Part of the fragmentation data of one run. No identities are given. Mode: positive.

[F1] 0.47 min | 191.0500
98.9764, 5; 116.9872, 32; 119.0027, 13; 126.9714, 4; 129.9586, 60; 144.9821, 56; 145.0268, 5; 145.9899, 100; 146.9976, 7; 162.9559, 4; 162.9928, 7; 164.0006, 4; 175.0487, 24; 175.9642, 11

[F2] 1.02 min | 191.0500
98.9765, 6; 116.9871, 42; 119.0030, 17; 129.9586, 86; 144.9821, 84; 145.0269, 5; 145.9900, 100; 146.9978, 14; 162.9564, 8; 162.9928, 8; 163.0375, 3; 164.0005, 3; 175.0487, 28; 175.9639, 14

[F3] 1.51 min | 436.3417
120.0232, 8; 209.1651, 9; 226.1914, 22; 227.1951, 13; 322.9161, 9; 323.9208, 5; 324.9142, 12; 336.2280, 28; 337.2317, 37; 337.9722, 12; 391.2845, 100; 392.9003, 13; 417.3230, 7; 418.3263, 13

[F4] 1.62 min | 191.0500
98.9765, 7; 116.9872, 29; 119.0028, 14; 128.9986, 3; 129.9586, 57; 144.9821, 63; 145.0273, 3; 145.9900, 100; 146.9976, 8; 162.9563, 6; 162.9928, 7; 164.0005, 6; 175.0489, 16; 175.9642, 8

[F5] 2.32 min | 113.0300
57.0209, 19; 82.8959, 4; 87.8923, 5; 95.0492, 22; 95.8690, 4; 96.0807, 100

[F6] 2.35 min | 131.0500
89.9398, 3; 98.0475, 6; 112.9559, 100; 120.0236, 18

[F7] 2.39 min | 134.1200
72.0807, 42; 89.9636, 4; 115.9395, 13; 116.1070, 100; 120.0236, 25; 126.0437, 12

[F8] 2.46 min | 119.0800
51.9217, 11; 58.0150, 11; 62.9858, 12; 72.9371, 20; 74.9527, 100; 77.0345, 13; 80.0651, 11; 88.0238, 12; 90.9480, 15; 91.0542, 24; 100.9320, 53; 105.9348, 19; 115.9645, 12; 116.1360, 14

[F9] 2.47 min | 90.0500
50.0548, 5; 54.0198, 6; 55.9397, 5; 58.0008, 6; 63.9278, 5; 68.9933, 13; 74.0186, 5; 75.0131, 5; 77.9987, 100; 82.9965, 78; 87.0040, 39

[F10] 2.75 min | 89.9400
51.0173, 3; 68.9934, 18; 69.9258, 2; 72.9348, 2; 72.9363, 2; 77.9987, 100; 82.9965, 74; 87.0040, 48

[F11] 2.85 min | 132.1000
88.0757, 100; 113.9511, 3; 113.9569, 5; 113.9637, 14; 114.0913, 15; 120.0236, 17

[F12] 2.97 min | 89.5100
52.0651, 4; 53.9961, 3; 58.0160, 4; 59.9772, 3; 68.9935, 9; 72.0442, 9; 77.9986, 100; 78.8875, 4; 81.9992, 4; 82.9964, 86; 87.0039, 38

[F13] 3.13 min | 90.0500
56.8971, 7; 62.9423, 7; 64.0778, 6; 64.9997, 7; 72.0443, 18; 72.9000, 7; 73.0520, 9; 77.9987, 100; 82.9965, 94; 86.9627, 6; 87.0041, 47

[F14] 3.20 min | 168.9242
120.0236, 12; 123.0805, 4; 125.9737, 100; 126.9764, 5; 127.0391, 9; 129.0535, 4; 136.0635, 4; 139.9528, 8; 150.9145, 11; 151.0750, 5; 151.0868, 5; 151.1121, 4; 152.0946, 10; 168.9251, 96

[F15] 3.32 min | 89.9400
55.9456, 3; 57.0854, 3; 64.8995, 3; 68.9935, 10; 72.0442, 6; 72.9352, 4; 77.9987, 100; 82.0504, 3; 82.9965, 74; 87.0040, 35

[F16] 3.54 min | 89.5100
51.0155, 2; 51.0699, 2; 58.0223, 3; 67.9726, 3; 68.9935, 14; 72.0444, 8; 73.0263, 2; 77.0012, 4; 77.9987, 100; 82.9965, 73; 87.0041, 47

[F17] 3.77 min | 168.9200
86.0598, 3; 120.0236, 11; 125.9736, 100; 129.0534, 4; 136.0633, 3; 139.9529, 8; 142.0610, 3; 150.0682, 2; 150.9143, 11; 151.0752, 6; 151.0864, 3; 152.0943, 8

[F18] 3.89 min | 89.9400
58.0176, 4; 66.9078, 4; 68.9934, 10; 72.0442, 7; 72.9354, 4; 77.9987, 100; 81.0861, 4; 82.9964, 63; 87.0039, 42; 88.0790, 4

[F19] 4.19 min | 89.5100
68.9935, 14; 72.0443, 7; 77.9066, 2; 77.9987, 100; 82.9966, 71; 84.0565, 3; 87.0040, 32

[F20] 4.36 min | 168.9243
108.9470, 3; 120.0236, 85; 125.9736, 99; 126.9771, 2; 127.0391, 6; 138.0343, 6; 139.9531, 9; 140.1261, 2; 142.0082, 2; 149.9064, 4; 150.9143, 14; 151.0751, 5; 152.0946, 3; 168.9251, 100

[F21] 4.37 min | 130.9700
89.9400, 2; 98.0475, 3; 112.9559, 100; 120.0236, 45; 130.9665, 44

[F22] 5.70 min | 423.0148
115.0096, 5; 171.0492, 100; 173.0471, 54; 223.9214, 7; 239.9602, 6; 259.2030, 6; 293.2673, 5; 296.0337, 7; 332.7217, 5; 373.7233, 6; 394.7937, 7; 404.8470, 20; 405.8377, 8; 412.1322, 6

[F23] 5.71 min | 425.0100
137.9551, 4; 147.1873, 5; 161.9385, 4; 171.0492, 51; 173.0471, 100; 189.9454, 4; 209.0773, 4; 232.0380, 4; 298.0324, 10; 326.9267, 8; 344.9381, 13; 349.7381, 5; 369.9038, 4; 406.8358, 64

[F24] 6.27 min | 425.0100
171.0491, 52; 173.0471, 100; 176.9205, 4; 201.0182, 4; 277.7088, 5; 298.0305, 17; 300.0279, 6; 322.0251, 5; 326.9285, 6; 344.9403, 9; 397.0364, 7; 406.8356, 26; 406.8929, 6; 407.0858, 5

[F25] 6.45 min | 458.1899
129.1001, 6; 162.9255, 7; 179.0958, 6; 179.9697, 6; 283.3194, 6; 332.9953, 6; 338.0235, 6; 396.1269, 7; 404.0976, 6; 413.1330, 7; 414.0614, 35; 414.1376, 100; 440.8802, 12; 441.1084, 44

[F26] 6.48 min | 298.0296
84.9849, 4; 98.0867, 4; 140.0704, 8; 182.9591, 5; 217.9808, 13; 218.9890, 100; 219.9922, 8; 246.1326, 4; 253.1280, 32; 253.1647, 14; 269.8588, 5; 272.0737, 4; 279.8969, 35; 280.8734, 25

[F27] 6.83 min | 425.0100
171.0492, 47; 173.0471, 100; 178.1806, 5; 194.1525, 4; 206.0945, 4; 252.8812, 4; 275.7731, 4; 298.0313, 14; 300.0287, 10; 344.9382, 9; 355.0904, 5; 371.8506, 4; 406.8340, 10; 406.8936, 8

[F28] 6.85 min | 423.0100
129.1446, 4; 160.9463, 4; 164.1205, 4; 171.0492, 100; 173.0471, 50; 201.0248, 4; 274.1087, 4; 291.2576, 4; 296.0340, 5; 298.0309, 7; 324.8805, 9; 378.0848, 4; 378.3187, 5; 404.8467, 63

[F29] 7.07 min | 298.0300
140.0708, 9; 217.9812, 11; 218.9890, 100; 219.9922, 4; 252.8496, 3; 253.1283, 14; 253.1648, 4; 269.8580, 18; 269.9132, 3; 279.8967, 36; 280.9003, 3

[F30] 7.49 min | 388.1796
127.0391, 6; 145.0495, 10; 163.0602, 46; 226.1278, 3; 271.0804, 3; 289.0930, 7; 292.0598, 2; 307.1026, 3; 325.1129, 100; 343.1231, 19; 355.2234, 5; 356.2262, 2; 369.2386, 18; 370.2438, 8

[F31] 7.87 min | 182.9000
105.0335, 3; 119.9509, 2; 120.0236, 100; 137.9799, 3; 138.0342, 15; 139.1231, 4; 140.9528, 4; 140.9595, 5; 141.9587, 4; 155.9905, 3; 158.9635, 3; 158.9701, 4; 159.9694, 2; 165.9322, 22

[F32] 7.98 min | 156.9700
113.9637, 18; 113.9971, 2; 120.0236, 28; 130.0079, 3; 138.0342, 5; 138.9637, 100

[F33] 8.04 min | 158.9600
96.9610, 3; 106.9919, 2; 116.9763, 3; 118.0080, 2; 120.0237, 28; 132.0236, 4; 138.0342, 3; 140.9528, 100; 158.9633, 75

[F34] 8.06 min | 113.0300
57.0209, 61; 77.9989, 58; 80.8748, 31; 85.0395, 100; 91.9963, 93; 95.0493, 79; 96.0807, 84; 97.0076, 44; 101.0012, 82

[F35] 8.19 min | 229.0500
120.0237, 100; 138.0342, 16; 182.9852, 6; 184.9791, 22; 186.0342, 5; 186.0536, 7; 201.0450, 8; 202.9901, 6; 210.9453, 9; 210.9563, 8; 211.0293, 9; 211.0410, 23; 211.9648, 8; 229.0516, 17

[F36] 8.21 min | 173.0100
111.0441, 4; 120.0237, 58; 129.0239, 10; 130.0080, 4; 131.9505, 4; 132.0038, 2; 138.0342, 8; 147.0348, 3; 154.8612, 14; 155.0033, 100; 155.0703, 16; 173.0138, 75

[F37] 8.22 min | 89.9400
51.0174, 5; 54.0145, 6; 68.9933, 16; 72.0807, 16; 72.9352, 9; 74.0456, 7; 77.9987, 100; 78.9987, 12; 82.9965, 63; 87.0040, 49

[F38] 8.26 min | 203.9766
120.0236, 100; 130.9663, 2; 138.0343, 16; 146.9614, 6; 172.9769, 2; 173.9852, 3; 183.9587, 4; 184.0297, 21; 185.0137, 5; 185.9978, 6; 186.0090, 21; 186.0345, 3; 186.1491, 4; 202.0403, 17

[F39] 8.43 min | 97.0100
60.9864, 2; 78.9970, 100; 97.0076, 10

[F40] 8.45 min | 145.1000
78.0129, 3; 86.0600, 4; 100.1121, 4; 101.0289, 6; 103.9556, 7; 104.0086, 20; 120.0236, 92; 122.0193, 6; 127.0083, 100; 127.0502, 3; 127.0866, 28; 128.0342, 13; 128.0707, 3; 138.0342, 6

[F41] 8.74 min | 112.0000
50.0502, 10; 51.9316, 10; 68.9334, 11; 77.9987, 100; 78.9883, 16; 82.9965, 91; 87.0039, 55; 89.9976, 15; 90.9980, 18; 92.1276, 11; 97.9321, 23; 99.0033, 31; 99.9995, 20; 100.0034, 16

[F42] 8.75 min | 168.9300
102.9970, 5; 120.0236, 100; 123.9481, 8; 124.0394, 3; 125.9736, 10; 127.0083, 37; 127.9923, 6; 128.0117, 3; 136.0632, 4; 138.0342, 10; 140.9529, 4; 141.0659, 21; 145.0189, 14; 152.0341, 5

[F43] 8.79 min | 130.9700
84.0441, 2; 86.0180, 3; 89.9398, 3; 98.0474, 2; 103.0290, 11; 110.0021, 2; 112.9559, 100; 119.9509, 3; 120.0236, 86; 130.9664, 46

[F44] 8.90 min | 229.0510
108.0444, 12; 120.0236, 100; 156.9695, 13; 182.9852, 18; 184.9790, 29; 201.0452, 24; 202.9900, 9; 210.9329, 18; 210.9454, 34; 210.9684, 12; 211.0294, 24; 211.0407, 53; 211.9644, 11; 229.0511, 35

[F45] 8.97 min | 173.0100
111.0441, 13; 120.0236, 34; 126.9715, 5; 129.0240, 4; 131.9505, 13; 138.0341, 5; 142.9663, 6; 149.9609, 3; 154.8612, 8; 155.0032, 100; 155.0703, 37; 173.0137, 68

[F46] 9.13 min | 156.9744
94.9656, 6; 112.9558, 5; 113.9637, 69; 113.9971, 3; 120.0236, 27; 138.0342, 2; 138.9591, 100

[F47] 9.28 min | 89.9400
68.9934, 11; 72.9747, 7; 73.0250, 6; 77.9987, 100; 82.9965, 71; 87.0040, 56; 87.8989, 6

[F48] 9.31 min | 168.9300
120.0236, 100; 123.9481, 27; 124.0393, 10; 125.9737, 28; 127.0083, 15; 136.0631, 18; 138.0341, 8; 139.9429, 6; 140.9530, 8; 141.0659, 97; 141.1387, 13; 150.9145, 14; 152.0343, 14; 160.0403, 7

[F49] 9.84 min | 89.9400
55.9198, 5; 59.9806, 5; 62.9785, 4; 68.9935, 17; 77.9987, 100; 82.9965, 80; 87.0040, 45

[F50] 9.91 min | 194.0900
120.0236, 6; 150.0663, 25; 151.0503, 30; 165.0771, 10; 166.0612, 48; 166.0972, 3; 175.9194, 4; 176.0455, 100; 177.0486, 4; 177.0659, 3; 194.0924, 67

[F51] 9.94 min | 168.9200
98.0964, 7; 120.0236, 100; 123.9481, 13; 125.9736, 49; 127.0391, 8; 132.0236, 12; 136.0632, 53; 141.0240, 16; 141.0659, 19; 142.0080, 37; 150.9145, 10; 151.0865, 9; 152.0578, 9; 160.0186, 18

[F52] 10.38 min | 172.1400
83.0491, 100; 98.0599, 5; 109.0283, 6; 111.0441, 32; 120.0236, 16; 126.0550, 25; 127.0389, 4; 127.0867, 6; 128.0707, 13; 129.0546, 22; 137.0234, 5; 154.0500, 11; 155.0532, 19; 155.1180, 14

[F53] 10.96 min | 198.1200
111.0917, 7; 153.1023, 7; 154.1339, 4; 155.1179, 21; 156.0768, 22; 164.0706, 4; 169.9300, 5; 180.1132, 5; 180.1496, 58; 181.0971, 100; 198.1237, 10

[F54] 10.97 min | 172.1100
83.0491, 2; 112.0392, 2; 114.0913, 14; 120.0236, 6; 127.0865, 3; 128.0819, 14; 129.0659, 97; 154.1227, 10; 155.0816, 100; 155.1176, 5

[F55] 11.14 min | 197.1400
120.0238, 6; 153.0240, 3; 153.1022, 4; 155.1179, 20; 156.0768, 19; 169.9304, 2; 170.0032, 3; 180.1129, 6; 181.0972, 100

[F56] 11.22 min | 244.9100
85.0760, 16; 100.1121, 3; 147.0426, 2; 163.9944, 98; 165.9923, 100; 171.1492, 4; 199.9616, 5; 209.1649, 29; 210.1682, 4; 227.1755, 26; 227.8842, 7; 228.1787, 3

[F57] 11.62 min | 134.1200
72.0807, 38; 90.0492, 2; 106.0079, 18; 116.1070, 100; 120.0235, 5

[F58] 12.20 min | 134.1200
72.0807, 38; 90.0495, 3; 106.0079, 11; 116.1070, 100; 120.0237, 12

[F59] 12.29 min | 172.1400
87.0915, 6; 114.0911, 5; 116.0854, 3; 120.0237, 12; 127.0864, 9; 128.0818, 100; 132.1262, 3; 154.0977, 3; 154.1058, 5; 154.1336, 4; 155.0820, 4; 155.1178, 16; 160.2076, 3; 169.1519, 3

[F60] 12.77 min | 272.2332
72.0204, 5; 120.0235, 21; 167.9366, 5; 191.9476, 6; 195.0888, 11; 227.0376, 8; 229.0955, 39; 229.9810, 100; 230.9890, 100; 254.1526, 6; 255.1335, 14; 255.1702, 21; 255.9115, 9; 256.1729, 9

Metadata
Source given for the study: environmental samples
Instrument: LTQ Orbitrap Velos Pro
Study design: Stream water from hydraulic-fracturing-impacted and unimpacted streams was amended with the biocide DBNPA and incubated in microcosms. The study looks for DBNPA degradation products and brominated by-products over time in biotic and abiotic microcosms.
Preparation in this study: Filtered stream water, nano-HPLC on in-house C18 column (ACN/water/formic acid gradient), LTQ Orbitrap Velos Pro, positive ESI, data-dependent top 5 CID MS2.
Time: day 21
Setting: Laurel stream
Treatment: DBNPA biocide
Material: stream water
Microcosm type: abiotic
Health: hydraulic fracturing impacted
Dataset: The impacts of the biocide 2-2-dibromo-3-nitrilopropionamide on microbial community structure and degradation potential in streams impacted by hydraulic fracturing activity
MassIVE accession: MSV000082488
